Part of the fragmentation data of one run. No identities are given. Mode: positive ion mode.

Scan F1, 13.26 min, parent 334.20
masses = [110.9951, 206.0040, 207.1417, 214.8398, 232.9930, 272.2278, 288.1057, 290.0634, 291.8930, 298.1130, 299.0989, 302.1299, 306.1121, 316.1593, 317.0337, 334.2041]
heights = [12, 5, 4, 4, 97, 4, 17, 5, 5, 15, 5, 11, 12, 100, 16, 9]

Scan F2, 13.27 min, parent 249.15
masses = [144.9410, 159.1230, 162.9886, 171.0517, 175.0027, 185.0872, 187.1074, 189.0490, 191.0939, 203.0699, 207.1808, 212.9689, 221.0550, 231.0538]
heights = [10, 6, 17, 6, 5, 17, 4, 18, 5, 24, 4, 11, 7, 100]

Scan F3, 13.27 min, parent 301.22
masses = [138.1046, 173.9846, 240.1780, 241.1391, 259.1734, 283.0867]
heights = [5, 5, 100, 49, 5, 21]

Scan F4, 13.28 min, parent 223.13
masses = [149.1209, 151.1495, 159.0480, 163.0567, 164.9549, 176.9932, 181.0408, 195.0995, 205.0279]
heights = [5, 4, 19, 15, 4, 27, 11, 14, 100]

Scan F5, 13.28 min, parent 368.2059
masses = [304.2538, 305.0087, 307.3188, 309.0098, 315.1274, 322.1213, 323.0370, 324.1484, 332.1683, 333.1354, 336.2080, 340.2315, 349.2056, 350.0404, 351.0758]
heights = [7, 11, 5, 4, 5, 10, 19, 5, 13, 21, 6, 5, 7, 100, 88]

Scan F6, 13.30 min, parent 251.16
masses = [173.0910, 177.0191, 187.1557, 191.0095, 195.1385, 205.1077, 207.0584, 208.9812, 215.1776, 218.9907, 223.1504, 233.0453, 234.0442]
heights = [4, 4, 5, 11, 6, 14, 6, 8, 7, 4, 8, 100, 5]

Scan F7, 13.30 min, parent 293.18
masses = [205.1098, 211.1248, 229.0009, 231.0149, 233.1007, 234.9812, 247.0837, 248.0663, 249.0253, 251.0049, 257.0617, 265.0595, 274.3033, 275.0912, 276.0226]
heights = [5, 4, 4, 5, 10, 4, 15, 4, 8, 6, 13, 6, 5, 100, 7]

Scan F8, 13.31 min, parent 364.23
masses = [156.1015, 218.0930, 260.1493, 318.1858, 319.1687, 320.1970, 322.2620, 328.1148, 329.0913, 346.1365, 347.1325]
heights = [14, 7, 100, 10, 7, 5, 9, 7, 9, 53, 34]

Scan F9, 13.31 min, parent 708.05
masses = [317.0453, 560.4487, 641.1721, 643.7607, 645.1859, 645.8450, 646.6334, 654.5283, 662.0508, 663.3990, 664.2885, 671.0616, 672.1623, 672.9534, 676.0790, 676.7193, 684.6443, 689.2199, 690.0618, 690.6144, 691.1881, 699.5142]
heights = [6, 7, 11, 7, 7, 6, 12, 9, 9, 14, 26, 12, 26, 16, 7, 7, 10, 68, 100, 13, 12, 12]

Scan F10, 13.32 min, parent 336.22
masses = [118.9061, 190.2021, 234.2219, 250.1649, 272.1748, 276.1343, 290.2437, 291.1561, 292.1611, 294.1252, 294.9363, 300.1456, 300.9567, 309.1264, 318.0956, 319.1867]
heights = [12, 15, 16, 6, 4, 45, 9, 9, 5, 100, 6, 12, 9, 5, 91, 47]

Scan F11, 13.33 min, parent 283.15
masses = [199.1136, 208.9902, 223.1277, 224.0760, 227.1038, 236.9752, 239.1152, 247.1956, 251.0181, 255.1519, 264.9976, 266.0463]
heights = [4, 5, 7, 5, 4, 18, 4, 15, 5, 10, 100, 11]

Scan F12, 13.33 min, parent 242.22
masses = [140.0460, 141.0232, 141.8250, 154.0801, 168.0846, 182.0952, 196.1744, 198.1778, 199.0701, 200.0367, 206.1168, 207.0728, 210.1080, 214.0914, 220.8089, 224.0595, 225.0612, 227.1675, 230.0789]
heights = [71, 14, 4, 55, 13, 5, 15, 9, 5, 9, 9, 7, 41, 13, 8, 100, 30, 4, 6]

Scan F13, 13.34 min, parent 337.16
masses = [273.1799, 276.1822, 277.1425, 291.0641, 292.0737, 293.1419, 294.1155, 295.1416, 301.0264, 309.1212, 318.2372, 319.0677, 320.1309]
heights = [5, 8, 7, 17, 6, 6, 17, 12, 11, 5, 8, 100, 11]

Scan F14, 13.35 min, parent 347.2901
masses = [156.0364, 174.0585, 214.1725, 329.1386]
heights = [11, 94, 100, 8]

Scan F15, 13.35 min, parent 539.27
masses = [261.1924, 411.2429, 477.1031, 485.2043, 493.1687, 495.2039, 503.2640, 504.0745, 520.2751, 521.1722, 522.2620]
heights = [4, 5, 4, 5, 6, 9, 10, 8, 14, 100, 18]

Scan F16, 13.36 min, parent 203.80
masses = [121.1101, 126.0292, 129.0685, 142.9285, 144.0961, 145.0936, 148.1520, 157.1780, 159.1914, 160.0743, 161.0901, 162.1937, 167.0615, 167.9162, 171.1894, 171.9642, 175.1039, 176.0792, 185.0557, 185.9237, 187.1945, 188.8681]
heights = [5, 22, 6, 5, 11, 8, 5, 13, 14, 10, 24, 20, 12, 27, 5, 12, 47, 31, 74, 100, 15, 16]

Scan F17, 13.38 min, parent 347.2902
masses = [156.1142, 174.1048, 175.0674, 214.0728, 215.1402, 330.0978]
heights = [11, 100, 15, 91, 20, 5]

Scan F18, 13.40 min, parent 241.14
masses = [165.0512, 181.0459, 195.0575, 197.0813, 199.1235, 205.0459, 213.1030, 222.9709]
heights = [5, 4, 10, 4, 7, 12, 10, 100]

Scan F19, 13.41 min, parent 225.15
masses = [123.0190, 125.0191, 137.0508, 164.9338, 169.0888, 179.0052, 181.0957, 183.1457, 189.1759, 197.1082, 207.0358]
heights = [6, 5, 4, 12, 5, 31, 5, 8, 10, 12, 100]

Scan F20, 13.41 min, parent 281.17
masses = [216.9574, 221.1171, 234.9958, 237.0786, 239.0595, 245.1389, 253.1041, 263.0580, 264.0325]
heights = [6, 9, 13, 4, 7, 17, 7, 100, 7]

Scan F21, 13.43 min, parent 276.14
masses = [204.0450, 205.1126, 218.1889, 220.2444, 230.1419, 232.0164, 233.0678, 234.0451, 248.1453, 258.0391, 259.0204]
heights = [89, 6, 13, 7, 8, 11, 100, 17, 8, 57, 7]

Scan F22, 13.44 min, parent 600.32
masses = [173.0714, 217.1519, 304.9585, 349.0436, 393.0454, 433.1997, 437.3587, 455.0280, 477.2306, 521.2324, 538.2149, 547.0866, 553.8496, 554.4780, 555.2487, 556.3669, 564.5292, 565.1179, 568.1033, 582.1158, 583.1103, 590.9914]
heights = [11, 6, 7, 6, 9, 11, 21, 10, 7, 27, 13, 5, 6, 7, 8, 12, 25, 70, 6, 100, 50, 12]

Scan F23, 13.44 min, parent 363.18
masses = [299.1423, 301.0452, 303.0327, 317.0826, 318.0687, 319.0881, 327.0741, 335.0881, 344.1511, 345.1157, 346.0321]
heights = [7, 4, 5, 16, 4, 5, 24, 7, 7, 100, 12]

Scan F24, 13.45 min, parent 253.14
masses = [107.0685, 189.0885, 193.1129, 196.9542, 207.1371, 209.2623, 211.0704, 217.0378, 225.0410, 234.9814, 236.0838]
heights = [6, 7, 5, 5, 18, 4, 6, 15, 8, 100, 7]

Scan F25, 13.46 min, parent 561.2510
masses = [301.1936, 327.1872, 411.2658, 415.2668, 429.0476, 430.1313, 433.2051, 434.2878, 473.2311, 474.1330, 489.1916, 499.3090, 507.0739, 515.1159, 516.3764, 517.2051, 518.1460, 525.2887, 529.1088, 542.1375, 543.1600, 544.1552]
heights = [13, 5, 7, 15, 21, 5, 63, 13, 19, 8, 5, 7, 6, 18, 6, 15, 6, 21, 6, 22, 100, 24]

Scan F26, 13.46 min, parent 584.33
masses = [216.9749, 261.1782, 305.1270, 389.0547, 411.1215, 433.2598, 438.2135, 457.8858, 477.1120, 512.4227, 521.1701, 522.2732, 531.1451, 538.1541, 539.0420, 540.0260, 541.0164, 548.0873, 549.1208, 565.1676, 566.0291, 567.0228]
heights = [7, 18, 16, 5, 11, 37, 6, 4, 8, 4, 73, 4, 5, 9, 28, 6, 5, 17, 20, 9, 100, 46]

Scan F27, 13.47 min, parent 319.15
masses = [255.0915, 257.1679, 259.2173, 263.0985, 273.0691, 275.1460, 276.9926, 283.1094, 291.1867, 301.0519]
heights = [10, 6, 6, 5, 16, 5, 6, 16, 8, 100]

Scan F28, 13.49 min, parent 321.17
masses = [257.1095, 261.2160, 263.1147, 275.0653, 277.1646, 285.0298, 293.2953, 303.0557, 304.0803]
heights = [6, 8, 4, 21, 6, 19, 5, 100, 12]

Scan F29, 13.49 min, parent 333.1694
masses = [269.1890, 273.1708, 287.0396, 289.0504, 297.0727, 315.0592, 316.1414]
heights = [5, 9, 15, 4, 19, 100, 4]

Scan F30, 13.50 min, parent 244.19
masses = [184.0770, 198.1513, 201.1614, 215.9779, 226.1839, 227.1540]
heights = [4, 14, 5, 8, 100, 14]

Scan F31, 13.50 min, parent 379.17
masses = [315.0161, 319.1080, 333.1442, 334.1594, 335.1740, 343.0769, 351.0764, 360.2545, 361.0875, 362.1700]
heights = [5, 6, 14, 4, 7, 17, 8, 11, 100, 10]

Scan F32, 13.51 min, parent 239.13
masses = [175.0193, 177.0106, 179.1181, 193.0007, 197.0936, 203.0691, 211.1201, 221.0470]
heights = [5, 4, 13, 19, 9, 11, 12, 100]

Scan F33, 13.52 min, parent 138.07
masses = [68.9067, 82.0364, 92.1229, 94.0105, 95.9892, 96.9504, 110.0088, 119.9653, 120.8634]
heights = [8, 7, 5, 14, 100, 45, 49, 72, 31]

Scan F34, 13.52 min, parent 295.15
masses = [167.0187, 235.1020, 237.1030, 241.0783, 249.1738, 251.1194, 253.0846, 259.0219, 267.2173, 276.2149, 277.0613, 278.1345]
heights = [6, 6, 5, 5, 20, 6, 6, 13, 6, 7, 100, 8]

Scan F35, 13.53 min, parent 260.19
masses = [156.0732, 186.1227, 200.1247, 201.1308, 214.0822, 216.0440, 218.0742, 232.1077, 242.0199, 243.1233]
heights = [9, 32, 100, 4, 11, 6, 9, 7, 34, 13]

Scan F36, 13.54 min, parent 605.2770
masses = [371.2493, 459.1801, 460.2686, 473.2327, 477.2394, 478.3281, 517.1542, 518.4203, 543.0677, 559.2034, 560.1349, 561.0467, 562.2888, 568.4788, 569.1901, 570.0523, 586.3227, 587.1038, 588.1950, 595.9820]
heights = [10, 10, 4, 8, 34, 9, 20, 6, 8, 8, 6, 10, 6, 4, 12, 7, 9, 100, 14, 5]

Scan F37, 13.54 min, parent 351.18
masses = [287.1625, 289.2326, 291.2324, 305.1366, 306.0437, 307.0826, 315.0229, 323.2082, 332.2314, 333.0825, 334.0799]
heights = [7, 5, 5, 19, 6, 5, 15, 4, 9, 100, 9]

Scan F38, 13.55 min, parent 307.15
masses = [231.1993, 243.0730, 245.0686, 247.0644, 261.1712, 262.2397, 263.1028, 271.0689, 275.1510, 279.1378, 288.1217, 289.0262, 290.0340]
heights = [6, 7, 4, 8, 15, 6, 7, 13, 7, 8, 15, 100, 8]

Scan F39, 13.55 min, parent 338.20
masses = [292.0643, 293.0481, 294.0793, 295.2977, 296.0068, 302.1269, 303.0151, 305.8653, 310.0916, 311.1857, 320.1320, 321.0369]
heights = [11, 24, 5, 4, 5, 12, 21, 5, 6, 4, 100, 69]

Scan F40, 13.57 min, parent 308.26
masses = [97.8738, 115.9359, 152.1119, 170.0936, 184.0454, 222.1888, 236.1564, 238.0266, 240.1086, 248.1079, 248.9862, 250.0807, 252.1013, 262.1449, 263.1613, 264.1735, 266.1086, 272.0478, 273.1716, 280.2108, 290.0023, 291.0011]
heights = [26, 62, 5, 11, 100, 16, 5, 5, 14, 10, 6, 10, 5, 17, 24, 5, 12, 13, 5, 9, 74, 44]

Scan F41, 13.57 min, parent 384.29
masses = [306.1905, 312.0864, 320.9041, 323.1404, 324.3021, 338.1807, 339.0161, 340.1179, 341.1600, 342.0156, 348.1678, 348.8925, 352.2794, 366.1774, 367.0891]
heights = [4, 6, 19, 7, 4, 14, 11, 10, 9, 6, 10, 13, 4, 98, 100]

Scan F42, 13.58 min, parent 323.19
masses = [235.0269, 259.1111, 263.0850, 277.0341, 279.1740, 281.1008, 287.1270, 295.2403, 305.0584, 306.0370]
heights = [35, 6, 7, 19, 5, 4, 17, 7, 100, 10]

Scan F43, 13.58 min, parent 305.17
masses = [227.1594, 230.1199, 241.0829, 243.0900, 245.2232, 249.2459, 259.0924, 261.1306, 263.2395, 269.1633, 277.0582, 286.1010, 286.9973, 288.0820]
heights = [7, 23, 6, 8, 8, 4, 18, 11, 6, 16, 10, 4, 100, 9]

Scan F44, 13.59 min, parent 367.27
masses = [116.9704, 174.9866, 232.9679, 251.1113, 303.0179, 309.1263, 321.2002, 322.3139, 323.1661, 331.0728, 339.1284, 348.9877, 350.1728]
heights = [6, 15, 6, 4, 7, 4, 15, 9, 6, 21, 5, 100, 25]

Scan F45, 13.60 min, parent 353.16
masses = [236.2151, 307.0473, 308.0553, 309.1785, 317.0192, 334.2404, 335.0668, 336.1193]
heights = [10, 13, 9, 4, 17, 7, 100, 11]

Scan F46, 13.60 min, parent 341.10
masses = [225.1600, 237.0010, 242.9858, 253.0179, 260.9683, 263.1559, 277.1875, 281.0724, 295.0369, 296.0892, 297.1032, 305.1969, 309.0134, 313.0710, 322.0332, 323.0370, 324.0938]
heights = [4, 4, 13, 6, 25, 4, 5, 12, 27, 7, 9, 16, 7, 8, 6, 100, 18]

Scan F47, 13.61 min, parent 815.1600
masses = [562.3079, 579.1310, 627.1172, 689.3493, 700.2482, 706.8346, 717.0568, 739.2220, 752.3937, 753.3846, 754.5994, 770.2927, 771.2161, 771.7289, 777.4888, 778.2638, 778.8901, 792.9077, 795.8849, 796.3882, 797.1677, 798.1984]
heights = [6, 6, 9, 6, 9, 13, 8, 6, 18, 12, 7, 22, 14, 11, 6, 12, 13, 6, 17, 46, 100, 7]

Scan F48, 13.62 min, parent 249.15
masses = [144.9942, 159.0385, 175.0672, 185.0100, 189.0561, 191.0627, 195.1006, 203.0337, 213.0940, 231.0214]
heights = [6, 4, 5, 9, 15, 7, 5, 24, 11, 100]

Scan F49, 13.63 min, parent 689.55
masses = [499.1562, 520.2441, 618.1021, 627.1857, 634.0943, 643.2565, 644.2412, 644.8867, 645.4242, 646.1580, 653.1190, 654.2504, 657.2526, 670.5908, 671.1508, 672.0726, 680.3985]
heights = [4, 4, 6, 5, 5, 4, 8, 4, 12, 7, 21, 6, 6, 8, 100, 17, 7]

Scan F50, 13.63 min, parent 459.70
masses = [381.0278, 395.1782, 396.0733, 397.2586, 399.1918, 413.1037, 415.2086, 416.1478, 423.0521, 424.1611, 441.0480, 442.0467, 443.1979]
heights = [5, 5, 5, 8, 5, 12, 12, 6, 22, 10, 100, 64, 8]

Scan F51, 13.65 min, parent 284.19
masses = [239.0073, 241.0814, 266.0966, 267.0364]
heights = [100, 4, 40, 25]

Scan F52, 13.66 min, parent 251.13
masses = [176.9180, 191.0194, 193.1478, 205.0623, 207.0484, 208.9794, 215.1041, 223.2293, 232.0583, 233.0375, 234.1096]
heights = [17, 6, 4, 11, 4, 6, 9, 4, 8, 100, 5]

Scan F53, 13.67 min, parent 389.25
masses = [312.9735, 317.1567, 325.2834, 326.9912, 329.1344, 331.2689, 343.0840, 345.3129, 353.0300, 371.0893, 371.9759]
heights = [5, 4, 8, 7, 5, 15, 24, 12, 15, 100, 11]

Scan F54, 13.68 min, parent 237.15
masses = [130.9724, 135.0471, 149.0122, 159.0331, 161.0650, 163.0909, 177.0833, 181.0445, 191.0439, 195.1335, 200.9919, 209.1517, 219.0507]
heights = [7, 9, 5, 76, 5, 10, 42, 26, 13, 10, 20, 12, 100]

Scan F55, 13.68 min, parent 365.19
masses = [301.1906, 303.2321, 305.0818, 311.2293, 319.1242, 320.1741, 321.0930, 329.1036, 333.0982, 346.1309, 347.1158, 348.0845]
heights = [7, 4, 5, 5, 22, 7, 7, 24, 4, 7, 100, 12]

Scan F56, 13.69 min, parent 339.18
masses = [256.9756, 274.8941, 279.0331, 293.0819, 295.1643, 303.0479, 311.0704, 321.1005, 322.0716]
heights = [4, 4, 8, 15, 7, 10, 8, 100, 10]

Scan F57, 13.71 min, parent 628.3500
masses = [261.0055, 305.3357, 349.0313, 389.2646, 433.2787, 455.2346, 477.1778, 521.1678, 565.2532, 574.8092, 582.1088, 582.7774, 583.3098, 584.3925, 585.1295, 592.0459, 592.9720, 595.1389, 602.2556, 610.0944, 611.2284, 618.8735]
heights = [17, 17, 8, 12, 20, 6, 4, 5, 100, 6, 6, 10, 14, 14, 7, 17, 20, 5, 4, 85, 34, 5]

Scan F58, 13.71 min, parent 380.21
masses = [116.0676, 118.8399, 190.1988, 220.2347, 233.2693, 234.0906, 252.0547, 276.1037, 285.9754, 319.2265, 320.2371, 334.1060, 335.1411, 336.1370, 338.1111, 344.1598, 345.1386, 348.3400, 352.1335, 362.1540, 362.9750, 380.2125]
heights = [6, 10, 19, 6, 4, 20, 5, 100, 4, 7, 4, 25, 18, 15, 69, 16, 12, 9, 9, 92, 49, 10]

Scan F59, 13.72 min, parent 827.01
masses = [325.2069, 466.4009, 498.0903, 512.9024, 594.9125, 672.8787, 674.3364, 713.0361, 745.3183, 753.1542, 764.2599, 765.0905, 768.0777, 770.3985, 778.8900, 782.2326, 783.4548, 790.2307, 791.0624, 808.1685, 809.1782, 817.1158]
heights = [15, 13, 7, 15, 7, 7, 7, 8, 7, 11, 10, 18, 13, 9, 9, 19, 7, 37, 18, 100, 86, 7]

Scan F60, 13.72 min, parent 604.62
masses = [243.2633, 345.1249, 369.1732, 389.3069, 411.1584, 429.2047, 459.2607, 477.3487, 517.3278, 524.1242, 526.4264, 545.2883, 558.1607, 559.1404, 560.2178, 560.9294, 563.0881, 568.1761, 569.3290, 576.1154, 586.1594, 587.1722]
heights = [9, 34, 5, 8, 9, 26, 70, 99, 10, 10, 6, 6, 6, 13, 9, 11, 6, 25, 28, 6, 100, 78]

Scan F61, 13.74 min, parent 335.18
masses = [271.1719, 273.1375, 275.2698, 289.0627, 290.1730, 291.1401, 299.0313, 307.2379, 317.0545, 318.0121]
heights = [6, 6, 9, 15, 7, 6, 17, 5, 100, 6]

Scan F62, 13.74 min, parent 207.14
masses = [122.9630, 146.9753, 149.0139, 150.9558, 161.0295, 164.9435, 170.9972, 179.0363, 189.0759]
heights = [28, 8, 6, 15, 16, 23, 21, 10, 100]

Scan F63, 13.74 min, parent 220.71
masses = [159.1529, 160.9792, 163.1671, 164.9934, 174.1506, 175.0470, 177.1561, 178.1311, 179.1139, 184.9117, 192.0552, 193.1310, 202.0796, 203.0401, 204.0520]
heights = [5, 8, 13, 7, 7, 11, 13, 10, 12, 8, 8, 11, 75, 100, 6]

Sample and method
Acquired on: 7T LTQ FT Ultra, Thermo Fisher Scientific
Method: reverse phase LC, positive ESI, FT-ICR
Run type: pooled QC
Dataset: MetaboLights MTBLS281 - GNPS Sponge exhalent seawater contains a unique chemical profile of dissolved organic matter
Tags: Coral reef sea water
